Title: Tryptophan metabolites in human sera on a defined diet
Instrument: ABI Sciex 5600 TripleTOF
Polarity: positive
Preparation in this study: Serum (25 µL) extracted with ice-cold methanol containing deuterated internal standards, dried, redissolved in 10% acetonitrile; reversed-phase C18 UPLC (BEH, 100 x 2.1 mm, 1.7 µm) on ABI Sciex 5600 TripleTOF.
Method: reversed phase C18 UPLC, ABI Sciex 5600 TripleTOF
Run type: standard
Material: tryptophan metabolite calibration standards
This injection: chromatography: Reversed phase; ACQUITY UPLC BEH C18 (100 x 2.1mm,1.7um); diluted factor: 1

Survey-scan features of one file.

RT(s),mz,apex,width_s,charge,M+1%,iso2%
136,373.148,1.3e2,18,-,-,-
136,445.179,1.2e2,21,-,-,-
136,160.015,1.2e2,18,-,-,-
136,278.942,1.2e2,69,-,-,-
136,154.101,1.2e2,16,-,-,-
136,385.358,1.1e2,32,-,-,-
136,260.969,1.1e2,21,-,-,-
136,256.921,9.5e1,32,-,-,-
136,225.939,8.2e1,18,-,-,-
136,120.094,7.0e1,23,-,-,-
136,147.057,6.9e1,16,-,-,-
136,81.039,6.2e1,30,-,-,-
136,186.169,5.0e1,18,-,-,-
138,141.997,1.3e2,41,-,-,-
138,260.918,1.0e2,64,-,-,-
138,107.058,6.7e1,78,-,-,-
138,112.054,6.3e1,9,-,-,-
138,147.039,4.8e1,18,-,-,-
140,132.976,1.2e2,46,-,-,-
140,137.004,1.1e2,32,-,-,-
140,186.133,8.6e1,76,-,-,-
143,217.029,1.1e2,60,-,-,-
143,163.093,9.8e1,9,-,-,-
143,105.964,8.3e1,41,-,-,-
143,68.998,7.5e1,11,-,-,-
143,99.088,6.5e1,23,-,-,-
143,83.066,5.8e1,32,-,-,-
145,369.362,2.2e2,41,-,-,-
145,127.986,2.0e2,18,-,-,-
145,145.050,2.0e2,11,-,-,-
145,194.139,1.9e2,44,-,-,-
145,115.097,1.8e2,25,-,-,-
145,237.968,1.8e2,21,-,-,-
145,193.939,1.7e2,55,-,-,-
145,197.982,1.7e2,23,-,-,-
145,156.118,1.7e2,57,-,-,-
145,146.973,1.7e2,30,-,-,-
145,210.958,1.6e2,18,-,-,-
145,371.363,1.6e2,9,-,-,-
145,185.113,1.5e2,46,-,-,-
145,104.079,1.5e2,11,-,-,-
145,187.979,1.5e2,64,-,-,-
145,96.053,1.5e2,55,-,-,-
145,102.021,1.4e2,9,-,-,-
145,200.113,1.4e2,18,-,-,-
145,163.013,1.3e2,16,-,-,-
145,144.998,1.3e2,18,-,-,-
145,163.129,1.3e2,87,-,-,-
145,95.093,1.3e2,64,-,-,-
145,201.030,1.3e2,39,-,-,-
145,195.097,1.2e2,25,-,-,-
145,174.002,1.0e2,18,-,-,-
145,135.941,9.4e1,18,-,-,-
145,157.114,8.6e1,16,-,-,-
145,85.108,7.8e1,48,-,-,-
145,181.143,7.6e1,11,-,-,-
145,102.064,6.5e1,25,-,-,-
145,81.943,5.9e1,16,-,-,-
147,74.066,8.1e1,90,-,-,-
147,188.113,6.5e1,30,-,-,-
150,125.071,1.3e2,41,-,-,-
150,184.117,1.2e2,14,-,-,-
150,74.943,6.2e1,37,-,-,-
152,115.063,8.0e1,46,-,-,-
154,181.951,2.3e2,23,-,-,-
154,245.884,2.3e2,21,-,-,-
154,212.906,2.1e2,32,-,-,-
154,175.058,2.1e2,18,-,-,-
154,199.131,1.9e2,14,-,-,-
154,128.079,1.9e2,30,-,-,-
154,214.921,1.8e2,14,-,-,-
154,151.937,1.7e2,60,-,-,-
154,143.951,1.6e2,18,-,-,-
154,196.934,1.5e2,37,-,-,-
154,146.071,1.5e2,9,-,-,-
154,224.093,1.5e2,14,-,-,-
154,104.961,1.2e2,14,-,-,-
154,100.120,1.1e2,32,-,-,-
154,148.053,1.1e2,16,-,-,-
154,93.077,1.1e2,55,-,-,-
154,176.111,9.8e1,41,-,-,-
154,168.120,9.6e1,44,-,-,-
154,242.919,8.8e1,25,-,-,-
154,108.090,8.1e1,37,-,-,-
154,217.183,7.8e1,28,-,-,-
154,237.939,6.5e1,18,-,-,-
157,85.002,6.1e1,39,-,-,-
157,91.513,5.7e1,18,-,-,-
157,70.070,5.6e1,37,-,-,-
159,191.956,2.2e2,48,-,-,-
159,281.083,2.2e2,14,-,-,-
159,170.134,2.2e2,21,-,-,-
159,169.111,2.2e2,21,-,-,-
159,99.956,2.1e2,9,-,-,-
159,223.087,2.1e2,9,-,-,-
159,245.917,2.0e2,14,-,-,-
159,144.116,2.0e2,25,-,-,-
159,327.117,1.8e2,12,-,-,-
159,135.008,1.8e2,16,-,-,-
159,154.103,1.8e2,18,-,-,-
159,119.098,1.7e2,21,-,-,-
159,144.972,1.7e2,55,-,-,-
159,154.982,1.3e2,44,-,-,-
159,102.963,1.2e2,57,-,-,-
159,385.358,1.2e2,18,-,-,-
159,161.115,9.0e1,11,-,-,-
159,88.083,8.4e1,41,-,-,-
159,128.119,8.1e1,32,-,-,-
159,171.129,7.8e1,25,-,-,-
159,206.011,7.7e1,23,-,-,-
159,105.080,7.3e1,32,-,-,-
159,96.669,7.1e1,21,-,-,-
159,132.116,6.8e1,25,-,-,-
161,116.984,1.5e2,76,-,-,-
161,70.996,1.2e2,41,-,-,-
161,197.931,1.0e2,37,-,-,-
161,84.086,8.5e1,18,-,-,-
161,53.943,7.1e1,32,-,-,-
161,72.086,6.2e1,37,-,-,-
161,79.006,6.2e1,60,-,-,-
163,125.108,2.2e2,18,-,-,-
163,114.102,2.2e2,25,-,-,-
163,354.365,2.0e2,30,-,-,-
163,125.978,1.9e2,53,-,-,-
163,114.065,1.8e2,23,-,-,-
163,112.086,1.8e2,25,-,-,-
163,170.100,1.8e2,48,-,-,-
163,372.153,1.7e2,14,-,-,-
163,140.085,1.6e2,28,-,-,-
163,235.973,1.6e2,18,-,-,-
163,227.133,1.6e2,14,-,-,-
163,143.121,1.6e2,21,-,-,-
163,265.897,1.5e2,16,-,-,-
163,123.129,1.5e2,11,-,-,-
163,247.920,1.5e2,21,-,-,-
163,239.265,1.4e2,55,-,-,-
163,263.893,1.3e2,14,-,-,-
163,235.128,1.2e2,18,-,-,-
163,131.963,1.2e2,16,-,-,-
163,167.123,1.2e2,9,-,-,-
163,139.089,1.1e2,23,-,-,-
163,121.076,1.1e2,18,-,-,-
163,137.978,1.0e2,14,-,-,-
163,135.940,9.3e1,7,-,-,-
163,186.170,9.1e1,14,-,-,-
163,95.057,9.0e1,64,-,-,-
163,120.091,8.7e1,60,-,-,-
163,123.091,7.3e1,30,-,-,-
163,133.978,6.9e1,69,-,-,-
166,57.938,6.2e1,37,-,-,-
168,113.117,2.1e2,28,-,-,-
168,147.058,1.8e2,28,-,-,-
168,165.108,1.5e2,18,-,-,-
168,143.097,1.5e2,16,-,-,-
168,218.954,1.4e2,23,-,-,-
168,144.079,1.2e2,16,-,-,-
168,279.192,9.3e1,23,-,-,-
168,100.048,6.3e1,25,-,-,-
170,83.056,1.2e2,37,-,-,-
170,223.089,9.1e1,30,-,-,-
170,159.128,6.4e1,30,-,-,-
170,236.203,4.7e1,11,-,-,-
173,85.948,1.7e2,32,-,-,-
173,140.977,1.6e2,18,-,-,-
173,148.110,1.6e2,14,-,-,-
173,105.965,1.6e2,7,-,-,-
173,182.102,1.5e2,25,-,-,-
173,230.128,1.1e2,51,-,-,-
173,104.017,1.0e2,39,-,-,-
173,135.130,5.9e1,25,-,-,-
175,84.004,1.9e2,41,-,-,-
175,132.979,9.2e1,21,-,-,-
175,101.069,8.8e1,41,-,-,-
175,314.186,6.3e1,25,-,-,-
175,369.357,5.7e1,16,-,-,-
177,192.967,2.0e2,7,-,-,-
177,171.097,1.9e2,28,-,-,-
177,243.995,1.8e2,21,-,-,-
177,153.143,1.7e2,14,-,-,-
177,155.986,1.4e2,21,-,-,-
177,219.923,1.3e2,51,-,-,-
177,173.980,1.2e2,41,-,-,-
177,355.155,1.2e2,51,-,-,-
177,185.210,1.2e2,34,-,-,-
177,184.117,1.2e2,16,-,-,-
177,130.098,1.1e2,14,-,-,-
177,179.002,1.1e2,23,-,-,-
177,99.958,1.1e2,12,-,-,-
177,177.075,9.5e1,30,-,-,-
177,108.053,9.5e1,44,-,-,-
177,173.996,8.9e1,18,-,-,-
177,163.093,8.5e1,23,-,-,-
177,183.133,8.1e1,18,-,-,-
177,141.177,7.5e1,30,-,-,-
177,172.151,7.3e1,28,-,-,-
177,122.073,6.1e1,34,-,-,-
180,218.891,1.6e2,97,-,-,-
180,372.150,1.6e2,11,-,-,-
180,218.952,1.6e2,28,-,-,-
180,271.297,1.5e2,32,-,-,-
